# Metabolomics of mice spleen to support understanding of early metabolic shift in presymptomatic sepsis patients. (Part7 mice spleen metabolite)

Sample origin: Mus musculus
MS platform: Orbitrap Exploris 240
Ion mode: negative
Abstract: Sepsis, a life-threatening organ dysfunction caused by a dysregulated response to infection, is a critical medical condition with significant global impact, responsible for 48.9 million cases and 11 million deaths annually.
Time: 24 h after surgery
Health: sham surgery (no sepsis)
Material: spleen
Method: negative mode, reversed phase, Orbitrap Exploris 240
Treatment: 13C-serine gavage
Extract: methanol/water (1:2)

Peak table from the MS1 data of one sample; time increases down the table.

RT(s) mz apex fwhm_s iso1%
119 102.949 2.7e5 4 -
119 274.104 7.9e4 3 -
119 220.909 5.7e4 14 -
121 338.859 5.6e4 15 -
121 143.884 7.9e4 9 -
121 155.910 4.4e4 14 -
122 213.873 9.7e4 9 -
123 187.874 1.6e5 10 -
123 199.899 1.5e5 15 -
123 123.902 1.5e5 23 -
123 153.913 1.3e5 15 -
123 189.870 1.1e5 14 -
123 123.878 8.4e4 15 -
123 656.715 8.1e4 9 35
123 91.912 7.8e4 28 -
123 242.888 5.4e4 14 -
123 221.947 5.0e4 22 -
123 210.879 4.9e4 14 -
123 145.881 4.9e4 9 -
123 171.879 4.6e4 9 -
123 211.918 4.1e4 14 -
123 216.871 3.5e4 7 -
124 174.041 1.7e5 4 -
124 249.055 4.8e4 3 -
125 334.880 6.7e4 7 -
126 213.889 2.7e5 5 -
126 157.968 2.5e5 3 -
126 99.926 2.5e5 3 -
126 227.937 2.4e5 3 -
126 186.046 1.6e5 3 -
126 172.947 1.3e5 3 -
126 262.909 1.3e5 6 -
126 187.978 1.2e5 3 -
126 229.952 1.2e5 4 -
126 229.972 1.0e5 3 -
126 183.947 9.7e4 4 -
126 188.949 9.1e4 4 -
126 268.978 8.8e4 3 -
126 91.031 8.1e4 2 -
126 377.898 7.2e4 4 -
126 127.957 6.9e4 4 -
126 332.900 6.6e4 4 -
126 144.959 6.5e4 4 -
126 203.014 5.6e4 2 -
126 169.952 4.7e4 4 -
126 115.021 4.7e4 4 -
126 185.963 4.4e4 4 -
126 196.957 3.8e4 4 -
126 89.027 3.7e4 3 -
127 178.920 2.0e5 4 -
127 223.918 1.8e5 6 -
127 346.880 1.8e5 4 20
127 215.886 1.7e5 5 -
127 233.947 1.3e5 6 -
127 420.916 9.7e4 4 -
127 260.909 7.7e4 5 -
127 259.910 7.6e4 5 -
127 256.911 7.5e4 5 -
127 169.899 7.4e4 5 -
127 179.928 6.4e4 6 -
127 392.885 6.2e4 4 -
127 180.917 5.8e4 4 -
127 189.957 5.2e4 5 -
127 261.910 4.8e4 5 -
127 258.909 4.2e4 5 -
127 273.901 4.0e4 5 -
127 217.883 3.9e4 5 -
127 367.869 3.6e4 3 -
127 225.915 6.4e4 6 -
127 264.912 4.9e4 5 -
127 422.896 4.6e4 5 -
127 537.808 4.2e4 5 -
128 116.928 2.4e5 17 -
128 350.875 4.1e4 5 -
128 262.087 3.8e4 4 -
129 379.877 7.6e4 6 -
129 133.907 6.3e4 4 -
130 244.130 2.5e5 4 11
130 136.863 1.4e5 4 -
130 369.848 6.2e4 4 -
131 155.874 1.9e5 5 -
131 98.907 5.0e4 5 -
131 187.109 4.4e4 4 -
132 341.984 2.4e5 4 9
132 352.013 1.8e5 4 13
132 123.902 1.4e5 8 -
132 362.042 1.4e5 4 13
132 173.093 9.6e4 4 -
132 317.044 4.7e4 4 -
133 255.822 8.6e4 42 -
136 405.974 3.9e4 5 -
137 144.923 2.4e5 5 7
137 173.926 2.0e5 8 -
137 119.908 1.4e5 5 -
137 85.947 1.4e5 8 -
137 101.934 9.9e4 5 -
137 134.895 7.5e4 3 -
137 115.921 7.1e4 5 -
137 201.957 6.5e4 4 -
137 163.897 5.9e4 6 -
137 99.926 5.9e4 5 -
137 121.904 4.4e4 5 -
137 157.968 4.3e4 4 -
137 117.929 4.1e4 141 -
137 98.939 3.8e4 6 -
138 191.020 5.0e4 7 -
139 145.941 4.5e4 14 -
139 102.934 7.0e4 39 -
140 102.949 2.3e5 5 -
140 148.044 2.3e5 4 -
140 282.937 2.1e5 3 -
140 396.012 1.9e5 3 -
140 123.902 1.7e5 7 -
140 360.953 1.7e5 4 -
140 272.909 1.6e5 4 -
140 157.872 1.6e5 5 -
140 293.975 1.5e5 4 -
140 274.906 1.2e5 3 -
140 451.905 1.2e5 4 34
140 248.976 1.2e5 3 -
140 614.838 8.9e4 4 33
140 284.934 8.6e4 3 -
140 406.959 8.4e4 3 -
140 274.859 7.8e4 181 -
140 310.882 7.5e4 3 -
140 350.925 7.5e4 3 -
140 170.833 6.9e4 15 -
140 238.948 6.5e4 3 -
140 301.982 6.3e4 4 -
140 168.836 5.9e4 5 -
140 338.972 5.5e4 3 -
140 213.918 4.9e4 4 -
140 172.830 4.7e4 5 -
140 203.890 4.3e4 4 -
140 237.055 4.2e4 4 -
140 305.944 3.8e4 3 -
140 309.956 3.6e4 3 -
141 155.874 2.6e5 5 -
141 136.863 1.1e5 6 -
141 164.836 8.0e4 4 -
141 283.946 6.8e4 4 -
141 187.861 6.3e4 4 -
141 410.902 4.2e4 4 -
142 177.845 3.6e4 27 -
143 123.902 1.7e5 3 -
143 213.873 1.2e5 71 -
144 129.867 1.6e5 21 -
144 238.875 1.3e5 70 -
144 148.879 9.2e4 72 -
144 195.811 8.7e4 44 -
144 230.843 5.4e4 16 -
144 315.864 4.0e4 89 -
144 203.844 3.9e4 7 -
145 235.076 4.2e4 5 -
146 102.934 6.7e4 12 -
147 136.863 9.7e4 9 -
147 265.851 4.8e4 119 -
148 126.881 1.3e5 6 -
148 128.878 9.3e4 6 -
148 275.880 5.5e4 67 -
148 197.890 4.5e4 6 -
148 189.858 3.9e4 7 -
148 248.887 3.8e4 6 -
148 238.858 3.7e4 6 -
148 153.900 3.7e4 6 -
149 160.842 2.3e5 6 -
149 162.839 2.2e5 6 -
149 256.955 9.0e4 9 -
149 164.836 7.2e4 6 -
149 187.861 6.8e4 5 -
149 183.848 6.6e4 5 -
149 359.996 6.3e4 4 -
149 358.988 4.0e4 4 -
149 334.838 3.6e4 8 -
150 229.874 2.1e5 122 -
150 219.845 2.0e5 121 -
150 221.842 1.3e5 121 -
152 197.808 1.1e5 24 -
152 228.846 7.3e4 49 -
152 240.872 5.2e4 50 -
153 219.863 2.2e5 71 -
153 129.867 1.5e5 4 -
153 293.885 1.4e5 51 -
153 123.878 1.1e5 35 -
153 119.908 9.6e4 5 -
153 165.844 8.5e4 52 -
153 285.853 4.9e4 25 -
153 99.926 4.0e4 5 -
153 115.921 3.6e4 7 -
154 102.949 2.4e5 4 -
154 189.871 1.5e5 68 -
154 143.884 1.0e5 68 -
154 145.881 7.0e4 68 -
154 295.882 4.3e4 51 -
157 134.865 2.6e5 6 -
157 231.871 8.2e4 123 -
157 145.941 4.2e4 8 -
158 102.933 7.3e4 5 -
158 227.960 5.8e4 4 -
158 217.931 5.5e4 4 -
158 262.015 5.1e4 4 -
158 244.963 4.9e4 4 -
158 373.890 4.1e4 4 -
158 290.010 3.7e4 4 -
158 260.934 3.6e4 4 -
158 272.958 2.5e5 4 8
158 288.877 1.3e5 4 -
158 228.968 1.2e5 4 -
158 290.874 1.2e5 4 -
158 218.939 1.0e5 4 -
158 298.906 9.5e4 4 -
158 300.903 6.0e4 4 -
158 292.871 4.5e4 4 -
158 234.934 4.5e4 4 -
158 275.907 4.1e4 4 -
158 309.989 3.8e4 3 -
159 210.958 4.3e4 4 -
160 289.068 4.0e4 4 -
160 271.057 3.9e4 5 -
161 161.850 2.2e5 69 -
161 209.834 2.0e5 52 -
161 210.879 6.6e4 50 -
161 304.145 5.0e4 5 -
161 267.887 3.9e4 42 -
161 163.847 2.7e5 50 -
161 173.926 2.4e5 5 -
161 119.908 2.2e5 3 -
161 101.941 2.1e5 137 8
161 85.947 1.9e5 3 -
161 101.934 1.5e5 3 -
161 134.895 1.1e5 4 -
161 115.921 1.0e5 3 -
161 99.926 1.0e5 3 -
161 163.897 8.8e4 4 -
161 130.936 8.5e4 4 -
161 283.856 7.4e4 34 -
161 121.904 6.7e4 5 -
161 199.805 6.0e4 34 -
161 147.947 4.6e4 5 -
161 199.851 3.7e4 3 -
161 261.851 3.5e4 17 -
161 145.924 3.5e4 5 -
163 455.758 4.4e4 123 -
164 403.105 4.9e4 4 -
164 358.107 3.8e4 4 -
164 102.934 7.3e4 9 -
164 150.876 3.5e4 67 -
170 155.910 5.6e4 73 -
171 248.904 9.5e4 120 -
172 187.874 2.2e5 72 -
172 199.899 2.2e5 122 -
172 123.902 1.9e5 29 -
172 153.913 1.8e5 122 -
172 129.867 1.8e5 45 -
172 133.907 1.3e5 103 -
172 123.878 1.1e5 33 -
172 265.890 1.1e5 51 -
172 352.854 8.1e4 92 -
172 242.887 8.0e4 52 -
172 220.909 6.7e4 122 -
172 101.934 5.7e4 4 -
172 157.863 5.7e4 51 -
172 216.872 5.1e4 11 -
172 171.879 5.0e4 70 -
172 99.926 4.8e4 5 -
172 151.897 4.6e4 59 -
172 134.895 4.4e4 3 -
172 218.868 3.7e4 36 -
173 102.949 2.6e5 4 -
174 290.136 3.7e4 4 -
175 322.045 6.3e4 4 -
176 461.795 3.9e4 67 -
177 308.162 5.1e4 5 -
179 263.071 5.2e4 4 -
179 123.902 1.7e5 5 -
179 227.901 4.0e4 121 -
181 260.125 2.5e5 4 11
182 91.912 9.5e4 74 -
182 195.907 4.8e4 50 -
182 93.909 3.7e4 70 -
182 511.793 1.6e5 124 -
182 463.794 5.3e4 112 -
183 465.787 1.3e5 98 -
183 102.934 7.7e4 16 -
185 123.902 1.9e5 22 -
185 332.031 1.4e5 4 11
185 322.003 1.2e5 4 -
185 311.974 8.5e4 5 -
185 313.971 6.3e4 5 -
188 102.934 8.4e4 5 -
190 317.937 3.7e4 4 -
191 89.024 2.6e5 14 -
191 144.923 2.3e5 3 -
191 85.947 1.7e5 3 -
191 119.908 1.7e5 4 -
191 101.934 1.1e5 3 -
191 115.921 7.7e4 4 -
191 99.926 7.4e4 4 -
191 130.936 6.3e4 4 -
191 163.897 6.2e4 5 -
191 121.905 4.6e4 2 -
194 102.934 7.7e4 6 -
194 611.718 4.0e4 69 -
194 117.936 4.0e4 59 -
195 322.045 1.1e5 5 -
196 304.145 9.7e4 5 -
197 145.941 5.2e4 49 -
198 155.874 1.9e5 20 -
198 453.786 6.8e4 95 -
199 230.115 8.0e4 4 -
200 512.794 4.6e4 88 32
201 366.943 1.3e5 5 14
201 387.001 1.2e5 5 14
201 376.972 1.1e5 4 15
201 288.084 8.8e4 4 -
201 157.872 1.3e5 57 -
201 136.863 1.2e5 16 -
201 494.790 8.1e4 103 -
201 128.878 7.1e4 12 -
201 339.838 5.3e4 5 -
201 308.865 5.1e4 13 -
201 187.861 5.0e4 5 -
201 98.907 4.2e4 16 -
201 466.792 4.1e4 110 -
201 276.102 4.1e4 4 -
201 210.884 4.0e4 11 -
201 153.900 3.8e4 12 -
201 482.790 3.7e4 36 -
201 248.887 3.6e4 4 -
202 249.092 7.8e4 4 -
202 404.917 3.9e4 5 -
204 173.926 1.5e5 7 -
204 85.947 1.2e5 4 -
204 119.908 9.7e4 4 -
204 134.895 4.4e4 5 -
204 163.897 4.3e4 5 -
204 115.921 4.2e4 3 -
204 130.936 3.9e4 7 -
207 89.024 2.6e5 7 -
207 136.902 4.6e4 50 -
210 102.934 8.8e4 8 -
210 244.130 7.9e4 5 -
210 205.936 5.4e4 132 -
210 104.929 4.0e4 145 -
211 223.902 1.5e5 121 -
211 275.919 1.1e5 49 -
211 252.916 9.6e4 49 -
211 226.901 7.9e4 121 -
211 309.856 5.1e4 102 -
211 192.929 4.7e4 123 -
212 123.902 1.7e5 10 -
212 119.907 6.7e4 4 -
212 101.934 3.8e4 4 -
213 203.104 1.4e5 5 10
213 236.930 1.2e5 137 -
213 318.016 1.0e5 4 -
213 273.018 4.1e4 4 -
213 89.024 2.5e5 7 -
213 307.987 6.8e4 4 -
213 496.790 5.8e4 123 -
213 297.958 5.0e4 4 -
213 161.926 3.8e4 81 -
213 299.955 3.6e4 4 -
215 102.934 7.9e4 5 -
215 145.941 5.3e4 21 -
216 123.902 1.8e5 17 -
216 323.029 6.4e4 6 -
218 169.907 7.1e4 122 -
218 119.907 5.8e4 8 -
218 159.860 3.7e4 29 -
219 89.024 2.4e5 3 -
219 500.785 5.1e4 81 -
219 230.843 5.0e4 40 -
219 257.857 3.6e4 25 -
219 216.871 3.6e4 29 -
220 210.879 5.9e4 39 -
222 657.717 4.1e4 23 -
224 498.785 6.4e4 100 -
224 484.790 3.8e4 77 -
225 102.949 2.8e5 6 -
226 244.130 2.5e5 5 12
226 165.005 8.7e4 4 -
227 167.021 1.6e5 4 -
230 264.981 1.1e5 4 -
230 342.997 1.1e5 4 -
230 276.018 9.2e4 5 -
230 596.882 6.7e4 5 24
230 433.949 5.7e4 5 -
230 389.003 5.6e4 4 -
230 360.099 5.5e4 3 -
230 254.952 5.3e4 4 -
230 231.020 4.4e4 4 -
230 266.978 4.0e4 3 -
230 213.918 3.9e4 7 -
230 332.969 3.7e4 4 -
230 228.897 3.6e4 41 -
232 89.024 2.6e5 29 -
234 145.941 4.9e4 19 -
235 123.902 1.5e5 3 -
236 455.787 3.9e4 10 -
